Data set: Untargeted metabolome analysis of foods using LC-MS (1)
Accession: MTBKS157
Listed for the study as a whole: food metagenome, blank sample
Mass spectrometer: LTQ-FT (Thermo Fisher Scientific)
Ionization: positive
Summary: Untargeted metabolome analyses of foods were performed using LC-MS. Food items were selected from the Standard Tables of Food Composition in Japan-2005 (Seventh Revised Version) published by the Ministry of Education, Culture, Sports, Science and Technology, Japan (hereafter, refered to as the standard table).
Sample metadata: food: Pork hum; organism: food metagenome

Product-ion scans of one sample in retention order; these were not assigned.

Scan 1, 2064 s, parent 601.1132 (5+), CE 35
BIG PEAKS, > 40 %:
705.0798
MID-SIZE PEAKS, 10–40 %:
632.1213,660.3936,664.2025,682.2270,733.8438,752.6016,1907.1678,1919.5663,1932.3518,1983.1327,1990.2449
SMALL PEAKS, ≤ 10 %:
495.5359,504.8912,512.8825,564.0820,585.8615,671.4326,675.9382,686.3043,696.1903,741.8624,747.4726,1942.1189,1977.5256,1980.8289,1986.6090,1995.5499,1997.7465

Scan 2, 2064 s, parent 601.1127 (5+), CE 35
BIG PEAKS, > 40 %:
705.0135,752.7114
MID-SIZE PEAKS, 10–40 %:
495.4634,564.2551,632.1558,660.3635,664.0510,733.8207,1907.2063
SMALL PEAKS, ≤ 10 %:
557.9313,571.4395,585.6423,586.5189,587.3793,591.0710,628.0379,675.9230,682.4205,699.4568,700.5109,709.3295,730.7205,747.2343,839.2419,1882.5375,1892.6349,1906.5482,1919.7714,1926.4264,1950.6774,1964.0380,1985.3585,1991.9261,1997.1613

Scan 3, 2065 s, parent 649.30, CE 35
BIG PEAKS, > 40 %:
613.2507,631.2563
MID-SIZE PEAKS, 10–40 %:
328.0358,498.2896,506.8701,516.0710,624.0303,638.1376
SMALL PEAKS, ≤ 10 %:
397.2429,415.1438,426.2471,432.2314,481.2768,507.5574,536.2654,563.9445,575.2054,587.0836,588.5469,595.5684,612.0373,618.6323,622.4166,627.1561,632.2914,637.0877,639.5275,640.7445

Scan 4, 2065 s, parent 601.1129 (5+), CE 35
BIG PEAKS, > 40 %:
705.1175,752.7945
MID-SIZE PEAKS, 10–40 %:
495.5134,557.6417,564.2435,585.7863,632.2421,660.4753,664.2750,682.4864,733.7126,1985.9308,1986.7411
SMALL PEAKS, ≤ 10 %:
564.9370,587.4019,591.2094,654.7687,676.0534,686.4561,698.3367,700.5528,736.2612,1919.6744,1933.7494,1955.8743,1964.7649

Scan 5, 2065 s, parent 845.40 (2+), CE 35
BIG PEAKS, > 40 %:
687.6572,755.5082
MID-SIZE PEAKS, 10–40 %:
385.2832,656.2304,678.5131,737.4119,738.3437,744.1490,756.5200,785.6979,826.6105,827.5117,952.2895,1162.6554,1163.5323
SMALL PEAKS, ≤ 10 %:
627.8484,638.3120,657.1514,688.5491,719.3732,720.2967,739.5635,776.2764,777.1661,792.8207,799.5186,801.2408,805.6131,808.7002,824.7385,953.4793,974.4016,1277.6249,1340.6403,1373.7535,1374.8068

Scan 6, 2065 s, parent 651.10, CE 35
BIG PEAKS, > 40 %:
577.2622,586.1794,614.5540,624.4628,626.3452,632.1951,633.3536,638.5522
MID-SIZE PEAKS, 10–40 %:
315.8159,397.8395,428.3831,492.8558,515.5131,540.0650,542.3286,562.9676,568.6691,578.0170,584.4405,586.9991,598.0301,607.3752,608.0329,608.6450,612.0945,615.5024,616.5649,620.9187,623.6283,626.9783,628.5002,629.6105,639.9909,640.9647,641.8830,645.0001

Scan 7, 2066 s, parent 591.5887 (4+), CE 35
BIG PEAKS, > 40 %:
536.2314,1958.0094,1972.9729
MID-SIZE PEAKS, 10–40 %:
498.5754,574.1428,617.3825,692.8806,730.8146,747.2608,758.5154
SMALL PEAKS, ≤ 10 %:
465.4915,492.5037,515.5816,526.8283,553.9588,555.6330,560.3585,644.4656,697.6269,725.0499,740.4528,741.5160,746.3449,759.5349,803.6827,854.5879,1908.7015,1959.5554,1985.9176

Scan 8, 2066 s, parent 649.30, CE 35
BIG PEAKS, > 40 %:
613.2170,631.1806
MID-SIZE PEAKS, 10–40 %:
415.1152,498.2550,506.8777,516.2372,624.0602,634.2510
SMALL PEAKS, ≤ 10 %:
328.1342,519.4175,569.1170,574.2407,583.4333,588.5529,589.3511,599.9756,601.4891,610.3127,611.6144,616.3096,617.0585,618.3047,637.0225,637.9769,640.5851

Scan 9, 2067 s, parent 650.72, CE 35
BIG PEAKS, > 40 %:
603.7919,614.2515,614.9420,629.8675,632.3103,638.9477,639.9578
MID-SIZE PEAKS, 10–40 %:
466.9683,499.2831,516.6196,520.6396,547.1523,555.3754,562.3625,567.8166,576.9919,577.6954,581.6331,583.5198,595.7180,599.6315,604.5135,606.8941,620.5924,622.0103,623.9981,624.8531,626.1700,627.3472,634.7784,637.3803,640.6153
SMALL PEAKS, ≤ 10 %:
357.2192,594.6908,607.7138,641.4843

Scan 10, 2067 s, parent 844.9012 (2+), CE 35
BIG PEAKS, > 40 %:
687.5538,737.3786,744.1664,755.2944
MID-SIZE PEAKS, 10–40 %:
385.2036,738.4518,776.4239,785.5204,826.6951,827.9412,952.4068,1162.6586,1373.7346
SMALL PEAKS, ≤ 10 %:
494.3834,515.3850,588.3134,606.1307,627.8186,657.3415,678.5891,719.5462,732.4227,735.2531,758.8734,783.6500,789.5804,794.4167,808.7485,819.5051,833.4489,953.3467,980.6750,1085.2849,1153.5663,1276.7095,1340.5856

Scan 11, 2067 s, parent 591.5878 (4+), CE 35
BIG PEAKS, > 40 %:
498.5405,536.3201
MID-SIZE PEAKS, 10–40 %:
465.5632,555.7629,560.0591,574.3099,617.4504,692.8954,693.5942,697.6602,730.5991,731.2236,740.5810,745.9250,747.1627,758.5747,803.7387,871.6422,1970.2667,1990.9374
SMALL PEAKS, ≤ 10 %:
436.2368,489.1058,492.4645,515.4321,530.2917,580.1456,611.8902,644.3511,687.4476,725.3502,741.5085,748.2932,759.4547,854.6016,855.6321,1978.4337

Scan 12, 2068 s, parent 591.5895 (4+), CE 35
BIG PEAKS, > 40 %:
498.5692,536.2773,693.0753
MID-SIZE PEAKS, 10–40 %:
465.5577,492.6501,574.2589,617.3251,697.5289,730.6745,740.0745,746.3163,746.9841,747.6693,758.5140,759.6655,854.5370,871.5419,1900.7014,1977.6420,1997.4164
SMALL PEAKS, ≤ 10 %:
436.4174,515.5836,526.7745,529.9098,555.3904,559.5457,560.4932,644.5115,655.2361,672.2410,724.7503,740.8206,741.5905,860.8089,872.6352,1972.1068

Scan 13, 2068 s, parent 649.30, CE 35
BIG PEAKS, > 40 %:
613.3348,631.2197
MID-SIZE PEAKS, 10–40 %:
498.2762,507.3300,636.9289,637.9869
SMALL PEAKS, ≤ 10 %:
328.1465,415.2806,431.7787,501.4600,516.2581,574.1958,575.3786,582.5554,583.8903,588.4899,592.4224,608.6945,611.8948,615.8303,619.6252,622.3106,623.1729,624.4294,627.0930,628.5947,635.0482,639.0125,640.1244,641.2186

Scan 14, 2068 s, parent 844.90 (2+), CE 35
BIG PEAKS, > 40 %:
687.3799,755.4228
MID-SIZE PEAKS, 10–40 %:
385.2048,679.0086,688.0673,737.2961,738.3193,744.0652,776.5807,785.4075,827.0880,952.4087,1040.1295,1162.7107
SMALL PEAKS, ≤ 10 %:
628.0944,636.0247,638.2250,656.2250,720.1769,768.6335,794.5887,812.4190,818.3936,819.2265,822.8222,825.3981,826.3466,967.2390,974.0366,996.1878,1010.6357,1032.8582,1153.6398,1163.6904,1340.5490,1373.8698

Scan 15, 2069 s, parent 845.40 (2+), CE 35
BIG PEAKS, > 40 %:
687.6381
MID-SIZE PEAKS, 10–40 %:
737.4059,738.3972,744.2581,755.3922,756.3948,776.8565,785.5789,826.7316,827.5633,952.3726,1162.5016
SMALL PEAKS, ≤ 10 %:
385.3459,656.3856,678.5128,679.4689,688.6053,739.4151,745.2392,767.8153,768.6907,812.8109,821.6510,824.7706,926.9590,973.7944,977.8256,1163.6447,1373.7513,1374.7544

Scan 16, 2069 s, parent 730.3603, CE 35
BIG PEAKS, > 40 %:
623.3278,641.3516
MID-SIZE PEAKS, 10–40 %:
385.2885,524.2628,542.3391,661.2341,694.5291,704.5670,710.9297,712.3449
SMALL PEAKS, ≤ 10 %:
494.3612,496.1934,522.3677,597.5351,605.7653,625.1129,661.8375,681.1525,682.8211,689.3949,693.8525,698.2167,699.6197,700.9427,707.5865,708.5500,713.6542,714.3628,716.1118,717.2405,718.0594,718.7556,721.1625

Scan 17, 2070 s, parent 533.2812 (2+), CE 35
BIG PEAKS, > 40 %:
476.7631,524.6146
MID-SIZE PEAKS, 10–40 %:
467.8810,473.7175,477.4316,483.3007,498.4634,597.2043,809.6371,855.4905
SMALL PEAKS, ≤ 10 %:
257.2837,382.2173,441.4589,443.8966,448.8104,469.3505,474.4321,502.5069,512.4887,515.5641,517.8854,568.4198,598.2232,600.2623,601.3276,616.9431,618.8009,622.5665,632.4464,639.5139,727.6625,773.5745,810.4846,837.6709,856.5284,952.5854

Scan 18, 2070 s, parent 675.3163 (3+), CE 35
BIG PEAKS, > 40 %:
650.4446,1913.1476
MID-SIZE PEAKS, 10–40 %:
607.7978,644.8444,656.2355,658.1357,663.8332,718.8687,733.6641,751.6707,767.9205,780.2762,782.8489,797.6192,846.9744,910.9770,1976.4467,1985.2216
SMALL PEAKS, ≤ 10 %:
544.2456,613.4277,638.3278,657.3417,660.2768,664.8469,705.3214,747.8670,757.3269,793.4442,825.6064,996.0939,1017.2966,1953.0385,1971.3650,1992.6707,1995.0037,1995.7068

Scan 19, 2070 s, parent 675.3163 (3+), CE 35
BIG PEAKS, > 40 %:
650.5569
MID-SIZE PEAKS, 10–40 %:
644.9237,660.4768,663.8499,719.0695,768.6060,780.1133,783.1727,847.1459,911.0286,911.7217,1017.4240,1945.9083,1957.8641
SMALL PEAKS, ≤ 10 %:
573.5374,607.6285,613.6365,647.4804,651.5678,653.3264,654.8610,656.8596,657.8970,665.8972,751.9434,788.8482,793.1380,879.5040,902.4650,1889.8324,1921.9076,1956.9602,1970.4938,1975.5685,1987.1501,1994.6490

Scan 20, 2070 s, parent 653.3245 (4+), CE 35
BIG PEAKS, > 40 %:
627.7781,631.0782,640.4129,644.7631,677.5534,753.5562,812.8240,875.8528,1967.2631,1985.8523
MID-SIZE PEAKS, 10–40 %:
553.4561,563.4621,568.7797,578.1612,592.0014,618.0269,620.8751,626.7987,632.5748,634.4563,635.4972,641.2381,721.4849,726.1553,746.1942,750.9562,762.2880,775.2808,877.1279,907.7349,910.3322,1882.4153,1976.4983,1981.8372,1992.3978,1996.5455

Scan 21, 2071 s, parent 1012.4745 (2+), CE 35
BIG PEAKS, > 40 %:
911.0400,966.3289,974.9976,1145.4635,1436.7631,1998.0262
MID-SIZE PEAKS, 10–40 %:
698.2888,847.2042,879.4828,902.2103,915.6923,919.5670,932.6656,948.6359,982.4904,990.5315,995.7419,1000.5763,1017.4436,1063.5322,1120.5852,1267.6230,1308.7340,1396.7292,1437.8530,1524.7592,1564.7404,1692.5404,1924.2561,1939.3097,1942.9738,1955.3152,1956.1469,1957.2815
SMALL PEAKS, ≤ 10 %:
588.2863,957.8024

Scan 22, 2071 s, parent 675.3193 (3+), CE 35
BIG PEAKS, > 40 %:
650.4860,797.9538,911.1022,1987.7819
MID-SIZE PEAKS, 10–40 %:
607.6531,644.7542,657.6954,660.2147,663.1144,663.9722,705.1310,719.1494,768.4160,780.6127,783.2001,793.2687,846.9166,1017.4462,1985.8333
SMALL PEAKS, ≤ 10 %:
602.1592,642.5010,646.2888,653.3488,655.3884,656.4480,658.6081,747.9925,751.5518,759.7835,779.6851,788.5224,789.6474,838.4443,879.3176,1913.8956,1963.6815

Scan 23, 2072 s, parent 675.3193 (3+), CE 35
BIG PEAKS, > 40 %:
650.5577,911.1482
MID-SIZE PEAKS, 10–40 %:
607.7528,613.7526,644.9069,663.9874,719.0331,733.8902,768.2621,782.8951,783.6558,793.1166,797.6639,847.0787,879.4047,1017.3674,1920.6871,1936.0028,1960.0510,1965.2699,1980.1117,1982.5775,1985.0577,1989.9767,1991.2975
SMALL PEAKS, ≤ 10 %:
654.2519,657.1304,658.1071,660.4389,705.6618,751.6559,779.8998,798.4485,1846.1384,1953.1252,1988.5494

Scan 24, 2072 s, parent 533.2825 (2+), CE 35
BIG PEAKS, > 40 %:
524.4722
MID-SIZE PEAKS, 10–40 %:
448.2202,473.8931,476.7467,477.4020,498.4137,597.2481,619.8182,855.4182
SMALL PEAKS, ≤ 10 %:
436.3917,459.8986,467.6840,483.0261,484.0881,502.6410,517.3991,564.5212,568.2847,618.5002,653.4666,724.9858,726.4667,809.6188,952.4258

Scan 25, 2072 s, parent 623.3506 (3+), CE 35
BIG PEAKS, > 40 %:
777.6826,786.0424,786.6817,868.8030
MID-SIZE PEAKS, 10–40 %:
298.1230,550.3850,556.4002,562.2153,574.1431,579.3839,611.8946,719.9990,776.8969,784.7391,842.9146
SMALL PEAKS, ≤ 10 %:
301.2599,518.1139,563.3040,573.4635,580.0582,594.5302,606.7214,612.6113,614.3253,648.4948,710.5582,720.7095,740.9921,741.6445,755.7161,778.5209,833.9969,842.2434,843.5932,860.2260,869.7267

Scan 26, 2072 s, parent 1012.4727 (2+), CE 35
BIG PEAKS, > 40 %:
910.9592,974.9548,1436.6299,1965.5988,1978.7391
MID-SIZE PEAKS, 10–40 %:
879.4337,902.2637,904.5112,957.8872,966.5897,982.3828,990.5845,994.9663,995.6577,1000.5380,1116.2762,1120.6761,1145.3660,1146.2242,1267.5920,1308.6699,1396.7177,1564.7958,1692.7123,1747.3552,1782.7371,1820.7557,1834.4652,1895.3474,1903.4916,1917.2858,1932.5768,1937.2327,1958.6964,1993.8309,1996.7557

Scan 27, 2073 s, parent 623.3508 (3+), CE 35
BIG PEAKS, > 40 %:
786.2396
MID-SIZE PEAKS, 10–40 %:
562.2921,574.0480,579.7319,777.6993,784.7271,842.6873,868.7727
SMALL PEAKS, ≤ 10 %:
298.2599,556.1484,594.7742,611.8266,648.8157,720.2414,741.2776,776.8092,778.5778,787.1592,860.0281,869.6687

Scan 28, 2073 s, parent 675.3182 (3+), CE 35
BIG PEAKS, > 40 %:
650.4417,911.0866
MID-SIZE PEAKS, 10–40 %:
607.7747,644.5296,658.0153,663.8555,705.1170,718.9456,768.6207,780.0937,782.9980,793.0770,798.2571,846.8969,1945.0238,1956.2629,1969.5002,1996.1332
SMALL PEAKS, ≤ 10 %:
635.0981,657.2505,658.7433,660.2984,746.7712,751.3446,775.6987,779.0452,797.5659,826.5631,1017.3442,1947.3513,1952.1176,1967.5433,1972.4114,1975.3250,1976.7859,1998.6506

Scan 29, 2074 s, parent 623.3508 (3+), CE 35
BIG PEAKS, > 40 %:
786.2555
MID-SIZE PEAKS, 10–40 %:
556.3043,562.2378,573.7613,741.2780,776.8860,777.8301,842.6675,868.7258
SMALL PEAKS, ≤ 10 %:
298.1222,518.4101,579.7722,594.6057,611.7973,631.6616,687.7506,737.5789,775.8532,784.4243,785.1100,834.0905,860.0467

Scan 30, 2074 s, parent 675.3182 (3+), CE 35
BIG PEAKS, > 40 %:
650.5914
MID-SIZE PEAKS, 10–40 %:
607.9545,644.9752,657.8405,660.1994,663.8539,719.0976,768.3128,780.1739,783.0770,797.8629,847.1248,911.1531,1017.4490,1943.8367,1950.9210,1997.8075
SMALL PEAKS, ≤ 10 %:
564.8134,573.6099,613.6575,646.3427,654.9681,656.5609,664.6196,704.9836,734.0687,742.7346,751.8137,764.0690,769.2811,784.1964,862.1658,879.5432,1908.2606,1952.3519,1986.4318
